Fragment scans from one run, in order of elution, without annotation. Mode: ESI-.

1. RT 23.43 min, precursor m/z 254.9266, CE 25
186.9404 100
97.0813 8
82.0777 7

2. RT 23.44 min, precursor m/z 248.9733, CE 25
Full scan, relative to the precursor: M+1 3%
248.9732 100
112.9844 1

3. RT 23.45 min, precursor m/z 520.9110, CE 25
353.8545 31
256.5602 33
248.9606 100
175.3405 34
170.1404 36
112.9841 77
108.0415 32
97.4787 62
89.3017 29

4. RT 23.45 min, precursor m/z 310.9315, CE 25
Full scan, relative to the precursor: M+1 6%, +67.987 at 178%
174.9555 100
163.9693 4
146.9602 10

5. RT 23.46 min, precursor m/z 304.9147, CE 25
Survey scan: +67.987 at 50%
261.5224 8
212.3606 7
174.9554 100
146.9601 21
97.4766 10

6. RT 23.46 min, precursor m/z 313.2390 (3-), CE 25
580.4335 86
580.3473 52
491.5638 35
459.3666 30
354.1081 28
313.2381 94
248.9738 64
244.8964 48
244.5623 31
225.9307 29
191.3753 35
114.9349 100
97.7801 31
83.5958 29
82.5378 33
81.9149 35
75.0069 68

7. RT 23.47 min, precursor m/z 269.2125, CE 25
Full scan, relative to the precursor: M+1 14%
269.2407 13
269.2122 100
269.1801 13
269.1526 12
268.7391 15

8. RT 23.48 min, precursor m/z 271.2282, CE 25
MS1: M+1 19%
271.2281 100
211.4151 15
117.0525 12
85.3235 12

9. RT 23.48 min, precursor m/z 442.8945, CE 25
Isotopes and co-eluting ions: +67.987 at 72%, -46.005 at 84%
398.1230 54
181.4943 43
130.4603 43
130.4499 38
102.9552 98
98.5079 42
97.4769 100
78.5299 42

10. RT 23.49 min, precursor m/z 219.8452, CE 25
219.8449 100
154.6495 8
113.0450 8
97.8340 8
97.4762 9

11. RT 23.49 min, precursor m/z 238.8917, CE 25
238.8916 100
170.8920 20
167.1441 18
102.9556 72

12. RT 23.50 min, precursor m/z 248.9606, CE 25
112.9844 100

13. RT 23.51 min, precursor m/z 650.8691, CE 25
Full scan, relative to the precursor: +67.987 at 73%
373.9541 24
310.9321 43
284.9947 23
242.9440 100
235.9182 21
185.8101 23
174.9556 89

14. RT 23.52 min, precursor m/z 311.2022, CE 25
311.1979 44
176.7971 4
174.9554 100
172.9032 5
146.9605 15
96.1079 4

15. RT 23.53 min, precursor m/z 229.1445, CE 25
229.1446 100
211.1339 25
182.9542 20
181.8974 39
125.8727 12
88.0692 11

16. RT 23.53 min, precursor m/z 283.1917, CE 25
283.1920 100
274.4041 28
225.7310 24
97.4779 46

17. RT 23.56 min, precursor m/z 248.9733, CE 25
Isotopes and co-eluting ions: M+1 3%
248.9732 100
112.9843 1

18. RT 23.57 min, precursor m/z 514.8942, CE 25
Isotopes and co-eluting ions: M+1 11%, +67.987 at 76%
260.6116 6
242.9437 44
237.9910 7
174.9554 100
119.3511 6
107.6416 6
97.4769 21
91.6323 6
78.5866 5

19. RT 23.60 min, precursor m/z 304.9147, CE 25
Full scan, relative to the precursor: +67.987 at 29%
221.6723 7
174.9555 100
150.3548 7
149.8337 8
146.9600 16
97.4792 9
85.8542 8
84.7794 10

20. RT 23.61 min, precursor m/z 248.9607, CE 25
112.9844 100

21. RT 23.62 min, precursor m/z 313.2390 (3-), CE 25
313.2382 87
280.9822 17
277.6912 18
248.9732 34
244.8953 38
177.5241 19
154.0766 19
114.9347 28
97.4816 21
97.4762 41
90.9058 17
75.0073 100

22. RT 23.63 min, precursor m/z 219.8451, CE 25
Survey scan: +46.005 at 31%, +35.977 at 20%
219.8455 100
204.2306 9
163.9033 10
145.9547 10

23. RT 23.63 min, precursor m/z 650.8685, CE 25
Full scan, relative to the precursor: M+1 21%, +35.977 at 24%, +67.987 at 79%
588.4299 20
449.3195 21
430.0418 18
394.6803 19
378.9194 18
310.9323 26
242.9437 100
174.9556 72

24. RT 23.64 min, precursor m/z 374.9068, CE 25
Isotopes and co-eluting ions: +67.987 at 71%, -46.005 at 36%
238.8812 22
211.5097 25
102.9557 100
97.4752 42

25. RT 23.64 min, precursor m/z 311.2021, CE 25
311.1996 46
303.0295 4
209.9351 5
203.0902 5
174.9555 100
174.2186 5
146.9606 7

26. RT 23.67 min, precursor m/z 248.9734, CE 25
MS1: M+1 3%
248.9732 100
112.9843 1

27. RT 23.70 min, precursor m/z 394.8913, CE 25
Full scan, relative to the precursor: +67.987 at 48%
190.9282 76
146.9380 100
135.4547 27
114.3058 26
99.8748 27
97.4775 53

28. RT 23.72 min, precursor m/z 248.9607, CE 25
112.9844 100

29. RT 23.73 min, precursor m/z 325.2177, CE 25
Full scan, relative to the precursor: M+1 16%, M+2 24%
325.2155 100
311.6649 25
163.1129 20
115.0558 17

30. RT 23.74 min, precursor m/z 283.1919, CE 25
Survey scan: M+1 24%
283.1915 100
233.3693 29
97.4815 37
94.4955 32
91.3425 29
79.1799 29
77.1818 34

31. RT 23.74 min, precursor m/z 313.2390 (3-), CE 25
718.1749 39
313.2386 100
258.4702 30
248.9735 84
244.8981 65
151.0728 24
114.9349 37
105.3918 26
97.4791 58
75.0067 90

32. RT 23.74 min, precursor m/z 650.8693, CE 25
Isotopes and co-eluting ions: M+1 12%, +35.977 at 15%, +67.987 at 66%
310.9317 31
295.2395 19
242.9439 94
174.9555 100
164.1876 17

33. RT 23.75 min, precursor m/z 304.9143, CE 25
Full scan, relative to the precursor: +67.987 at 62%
225.4771 7
174.9553 100
146.9600 16
141.6976 8
101.2164 6
99.5582 7
99.2698 7
97.4779 26
78.0203 8

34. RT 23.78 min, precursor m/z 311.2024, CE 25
311.1985 44
264.3021 5
179.9785 4
174.9553 100
154.9424 4
146.9602 7
142.0224 5

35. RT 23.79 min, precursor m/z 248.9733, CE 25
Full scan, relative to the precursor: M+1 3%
248.9731 100
112.9842 1

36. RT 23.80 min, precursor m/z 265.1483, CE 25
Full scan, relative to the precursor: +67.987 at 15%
265.1481 100
219.8461 16
185.2960 12
180.4878 10
100.1173 13
97.4780 54

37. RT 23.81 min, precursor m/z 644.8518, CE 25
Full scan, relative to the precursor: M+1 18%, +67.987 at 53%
304.9141 100
260.3267 21
97.4797 23
77.5952 17

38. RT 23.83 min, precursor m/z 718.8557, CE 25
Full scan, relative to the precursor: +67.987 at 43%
407.4966 29
405.3990 34
310.9305 44
242.9430 100
174.9544 38
126.0428 26

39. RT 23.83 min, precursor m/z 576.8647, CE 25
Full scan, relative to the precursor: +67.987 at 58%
406.0513 33
370.7212 29
319.0029 30
306.3137 32
304.9135 100
270.9744 39
231.1925 34

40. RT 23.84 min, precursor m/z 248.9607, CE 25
112.9843 100

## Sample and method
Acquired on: Thermo Q Exactive Orbitrap
This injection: run type: pooled QC; method: negative ion mode; chromatography: Reversed phase; ACQUITY UPLC CSH C18 (150 x 2.1mm,1.7um); material: Renal cancer cells (RCC4); sample source: Renal cancer cells (RCC4) Factor Value[Ion
Project: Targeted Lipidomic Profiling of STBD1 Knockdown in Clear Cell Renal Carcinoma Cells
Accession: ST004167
